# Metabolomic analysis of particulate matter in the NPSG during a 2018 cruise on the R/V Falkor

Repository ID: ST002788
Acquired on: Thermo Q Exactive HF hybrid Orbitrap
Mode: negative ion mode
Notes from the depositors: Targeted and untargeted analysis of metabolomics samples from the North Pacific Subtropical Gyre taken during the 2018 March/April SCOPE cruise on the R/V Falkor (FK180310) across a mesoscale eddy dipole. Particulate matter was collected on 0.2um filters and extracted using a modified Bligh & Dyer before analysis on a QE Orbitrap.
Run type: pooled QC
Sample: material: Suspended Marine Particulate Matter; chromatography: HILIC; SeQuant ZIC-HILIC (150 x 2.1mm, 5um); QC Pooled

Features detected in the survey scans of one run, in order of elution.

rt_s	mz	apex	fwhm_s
253	82.029	4.6e5	4
253	68.013	4.5e5	4
253	81.045	4.1e5	4
253	123.055	3.7e5	5
253	111.055	3.6e5	5
253	86.024	3.6e5	5
253	150.066	3.5e5	11
253	107.024	3.2e5	14
253	186.078	2.9e5	9
253	147.066	2.9e5	5
253	110.035	2.9e5	9
253	138.066	2.6e5	13
253	189.077	2.2e5	7
253	96.056	1.8e5	11
253	122.035	1.6e5	16
253	114.019	1.6e5	14
253	144.056	1.4e5	10
253	111.019	1.4e5	40
253	352.895	1.4e5	18
253	117.055	1.2e5	11
253	287.114	1.2e5	26
253	93.008	1.0e5	16
254	336.889	2.0e5	17
254	285.135	1.4e5	16
254	137.940	9.7e4	14
255	60.870	5.6e5	5
255	199.134	1.0e5	16
255	824.727	9.2e4	6
256	60.979	1.6e5	10
256	185.118	8.9e4	8
257	229.144	1.4e5	11
258	227.348	1.9e5	13
258	60.973	1.2e5	10
258	204.913	1.0e5	16
258	198.078	1.2e5	6
258	206.937	1.1e5	10
258	189.113	9.3e4	8
259	283.907	1.4e5	10
259	61.037	1.2e5	13
260	227.201	1.5e5	33
260	121.040	9.8e4	13
261	169.086	1.2e5	8
262	60.870	5.4e5	9
262	60.957	2.9e5	50
262	164.071	1.9e5	23
262	442.853	1.3e5	7
262	373.187	1.3e5	21
262	378.874	8.9e4	7
262	261.135	7.9e4	16
263	75.008	1.8e5	110
263	121.028	1.0e5	31
263	197.082	8.7e4	6
264	241.108	2.2e5	11
264	391.198	1.9e5	27
264	389.871	1.6e5	6
264	60.974	1.6e5	27
264	157.015	1.0e5	9
265	114.935	5.8e5	12
265	61.027	2.6e5	27
265	546.825	1.0e5	12
266	110.035	1.5e5	13
266	215.165	1.2e5	19
266	311.169	1.1e5	25
266	305.124	9.7e4	8
267	155.071	2.4e5	16
267	272.922	1.5e5	16
267	93.008	9.8e4	11
267	299.150	9.5e4	13
267	261.098	7.4e4	5
268	97.065	3.0e5	155
268	227.350	1.9e5	16
268	123.901	1.8e5	23
268	168.004	1.7e5	48
268	286.923	1.3e5	10
268	290.133	1.1e5	7
269	172.957	1.9e5	54
269	336.328	1.7e5	49
269	345.156	1.2e5	10
269	150.055	1.1e5	9
269	172.007	1.2e5	12
269	331.177	1.2e5	23
270	60.869	5.7e5	5
270	120.056	4.5e5	5
270	105.045	3.5e5	4
270	118.040	3.1e5	4
270	130.040	2.5e5	4
270	495.835	1.2e5	8
272	75.993	1.4e5	34
272	200.173	1.1e5	10
273	60.967	7.0e5	8
273	61.001	6.3e5	6
273	191.092	9.0e4	6
274	249.970	2.5e5	24
274	336.889	1.5e5	31
274	301.129	1.0e5	8
275	82.040	4.6e5	10
275	92.024	4.3e5	6
275	68.013	3.7e5	6
275	134.035	3.6e5	4
275	98.024	2.2e5	4
275	114.019	2.1e5	9
275	124.051	2.0e5	12
275	95.024	2.0e5	34
275	99.019	1.6e5	10
275	303.145	1.4e5	17
275	249.098	8.8e4	6
275	150.030	6.9e4	8
276	61.027	2.7e5	13
276	61.005	1.7e5	17
276	122.035	1.6e5	13
276	125.035	1.3e5	7
277	61.017	6.9e5	10
277	80.916	1.3e5	5
277	181.958	1.1e5	12
278	117.091	1.6e5	7
279	229.144	1.5e5	86
279	278.133	1.1e5	10
279	205.160	1.0e5	5
280	60.974	1.4e5	18
280	189.113	8.0e4	9
281	352.895	1.7e5	26
281	119.034	1.6e5	17
281	331.140	1.2e5	10
281	305.125	1.1e5	13
281	312.914	9.9e4	12
282	186.078	2.5e5	5
282	187.061	1.0e5	11
282	261.135	9.6e4	6
282	185.118	9.2e4	7
283	389.182	1.1e5	8
283	373.187	9.9e4	15
284	287.114	1.2e5	15
284	243.087	1.0e5	16
285	146.071	1.3e5	13
285	135.030	1.2e5	19
285	244.906	6.9e4	4
286	120.056	6.3e5	5
286	105.045	4.7e5	4
286	130.040	4.5e5	10
286	121.051	4.0e5	4
286	92.024	3.6e5	6
286	133.051	3.5e5	8
286	123.055	3.3e5	8
286	148.051	3.2e5	10
286	157.051	3.1e5	11
286	162.067	1.7e5	28
286	146.035	1.1e5	9
286	183.066	1.1e5	10
286	142.962	1.1e5	17
286	134.071	1.1e5	6
287	68.013	3.2e5	8
287	315.145	1.7e5	101
287	99.019	1.1e5	12
287	202.073	8.8e4	7
288	409.867	1.7e5	29
288	101.035	1.3e5	11
288	283.907	1.1e5	9
288	111.044	1.0e5	11
288	227.092	9.5e4	22
289	60.870	5.3e5	3
290	217.072	1.3e5	15
290	169.086	1.2e5	7
290	325.185	1.2e5	9
291	131.035	3.8e5	7
291	149.994	2.1e5	182
291	215.838	1.2e5	9
291	100.039	1.1e5	23
291	462.850	1.1e5	11
291	215.165	9.0e4	11
292	82.040	6.3e5	5
292	145.051	6.2e5	10
292	92.024	5.9e5	5
292	82.029	5.6e5	4
292	65.997	5.1e5	6
292	136.051	4.5e5	8
292	134.035	4.3e5	14
292	107.043	3.9e5	6
292	81.045	3.3e5	15
292	147.066	2.9e5	6
292	95.024	2.5e5	11
292	110.035	2.4e5	13
292	114.019	1.9e5	16
292	111.019	1.5e5	10
292	98.024	1.4e5	18
292	172.957	1.4e5	13
292	60.016	1.3e5	18
292	194.905	1.3e5	13
293	60.947	3.4e5	30
293	257.103	1.5e5	8
294	61.036	2.7e5	68
294	103.039	1.6e5	16
294	418.866	1.6e5	7
294	373.187	1.2e5	16
295	231.124	8.6e4	9
296	157.086	1.2e5	62
296	524.831	8.8e4	5
297	271.119	2.2e5	98
297	227.344	1.9e5	9
297	124.998	1.1e5	55
297	206.937	8.7e4	10
298	367.883	1.7e5	28
298	142.962	1.3e5	19
298	389.871	1.2e5	31
299	60.870	6.6e5	5
299	331.177	1.5e5	16
299	150.055	9.9e4	6
300	227.129	1.9e5	64
300	61.009	1.8e5	16
300	60.974	1.6e5	16
301	199.134	1.7e5	23
303	260.122	9.1e4	10
303	227.348	1.8e5	27
303	301.130	1.3e5	13
303	111.044	9.2e4	6
304	546.825	1.5e5	22
304	263.114	1.4e5	42
305	114.935	6.1e5	186
305	61.027	3.5e5	34
305	83.049	1.3e5	61
306	299.150	1.3e5	32
306	515.832	1.3e5	13
306	261.135	8.3e4	10
307	352.895	1.1e5	16
307	287.114	9.9e4	11
308	345.156	8.4e4	6
309	80.964	4.4e5	17
309	130.086	2.1e5	18
309	307.140	1.8e5	85
309	124.001	1.4e5	17
309	117.091	1.2e5	28
309	378.874	1.1e5	7
309	227.202	9.5e4	13
310	135.944	2.7e5	55
310	96.056	1.2e5	9
310	99.019	1.1e5	8
311	161.045	1.1e5	9
311	111.044	9.3e4	9
312	105.045	3.7e5	12
312	186.078	2.3e5	6
312	217.072	1.2e5	24
312	137.940	1.2e5	11
312	261.098	1.1e5	11
312	278.133	9.7e4	9
312	141.965	9.2e4	10
312	96.984	7.3e4	6
313	331.140	8.9e4	9
313	214.081	7.0e4	8
313	60.870	4.8e5	7
313	80.916	1.7e5	49
313	373.187	1.2e5	11
313	418.867	1.1e5	15
313	121.028	1.1e5	17
313	235.082	8.8e4	12
313	231.124	8.0e4	13
314	99.044	3.1e5	125
315	61.002	7.0e5	6
315	135.970	3.8e5	60
315	299.114	7.9e4	8
316	60.974	2.0e5	7
316	158.007	8.7e4	11
316	205.159	7.8e4	6
317	60.967	6.6e5	6
317	61.017	2.8e5	8
317	65.013	2.1e5	14
318	204.913	1.1e5	8
318	78.918	1.0e5	16
319	60.870	6.0e5	5
319	156.942	1.3e5	12
319	213.073	1.1e5	18
319	345.156	9.6e4	6
320	165.019	1.2e5	22
320	495.836	8.5e4	6
321	336.328	1.6e5	38
322	301.166	9.9e4	10
323	227.347	2.0e5	24
323	227.201	1.1e5	8
324	65.997	2.7e5	21
324	68.013	2.4e5	18
324	60.974	1.9e5	22
324	162.067	1.5e5	16
324	97.040	1.4e5	7
324	119.034	1.2e5	31
324	108.019	1.0e5	9
324	61.115	5.9e5	19
324	60.870	5.7e5	12
324	61.010	1.5e5	28
324	114.019	1.5e5	12
325	60.957	2.7e5	32
325	122.035	1.8e5	11
325	96.056	1.6e5	6
325	146.071	1.4e5	12
325	389.182	1.4e5	15
325	66.009	1.2e5	7
325	181.958	1.0e5	12
325	367.883	9.8e4	12
326	101.023	1.6e5	101
326	612.797	1.2e5	17
327	115.033	1.1e5	14
327	205.159	8.2e4	9
328	191.092	1.0e5	22
329	219.124	2.0e5	54
329	182.955	1.3e5	48
330	199.097	1.6e5	39
330	205.108	1.3e5	10
330	111.044	1.3e5	34
330	359.172	1.1e5	14
331	356.885	1.0e5	8
333	293.176	1.6e5	99
333	60.977	1.6e5	13
333	363.167	1.2e5	30
333	117.055	1.1e5	123
333	158.007	1.1e5	15
333	231.124	8.5e4	14
334	87.008	4.2e5	136
334	235.082	1.5e5	34
334	154.946	1.0e5	11
334	261.135	9.6e4	15
334	96.976	2.9e5	86
334	157.086	1.1e5	13
334	127.075	8.9e4	23
335	227.092	1.4e5	52
335	325.185	8.7e4	8
336	107.024	1.8e5	20
336	111.019	1.6e5	22
336	247.082	1.2e5	16
336	123.044	1.1e5	15
336	290.133	1.1e5	31
337	61.027	2.8e5	16
337	331.177	1.4e5	70
337	373.187	1.2e5	47
337	206.937	1.2e5	15
337	213.073	9.3e4	9
338	257.103	1.9e5	27
338	315.145	1.6e5	116
338	243.087	1.4e5	114
338	405.213	1.2e5	21
338	169.086	1.1e5	6
338	185.118	1.0e5	6
339	227.343	1.9e5	38
339	137.940	1.1e5	68
339	141.965	7.5e4	4
340	60.870	5.8e5	8
340	275.114	2.6e5	48
340	131.083	1.7e5	20
340	78.918	9.9e4	21
340	205.160	9.2e4	10
340	153.091	7.3e4	6
341	305.124	1.8e5	64
341	61.005	1.3e5	21
341	301.166	1.1e5	12
341	272.922	8.0e4	7
341	449.239	7.9e4	6
341	303.903	7.1e4	8
342	291.145	2.9e5	116
342	122.035	2.4e5	7
342	95.024	2.0e5	7
342	110.035	1.9e5	18
342	125.060	7.8e4	12
343	61.017	4.2e5	5
343	273.135	3.7e5	216
343	200.173	1.4e5	32
343	331.140	1.2e5	22
343	287.150	9.9e4	8
343	249.098	9.9e4	26
343	105.935	8.4e4	15
344	65.013	3.8e5	5
344	116.071	3.2e5	19
344	66.009	2.4e5	5
344	375.203	1.7e5	48
344	215.165	1.2e5	73
344	100.039	1.1e5	10
344	319.140	9.4e4	18
344	289.130	5.5e5	250
344	215.092	5.1e5	254
344	82.029	4.7e5	8
344	82.040	4.4e5	8
344	68.013	4.4e5	7
344	92.024	3.8e5	7
344	150.066	3.8e5	5
344	120.056	3.5e5	13
344	134.035	3.3e5	7
344	148.051	3.3e5	4
344	111.055	3.1e5	7
344	131.035	2.7e5	17
344	118.040	2.5e5	8
344	138.066	2.3e5	15
344	133.051	2.2e5	9
344	97.040	2.0e5	7
344	162.066	1.8e5	22
344	124.051	1.7e5	7
344	125.035	1.6e5	15
344	114.019	1.3e5	32
344	108.019	1.3e5	7
344	93.008	1.2e5	17
344	293.125	1.2e5	17
344	198.078	1.1e5	10
344	146.071	1.0e5	14
345	144.975	3.3e5	101
345	333.156	3.1e5	148
345	105.045	3.1e5	8
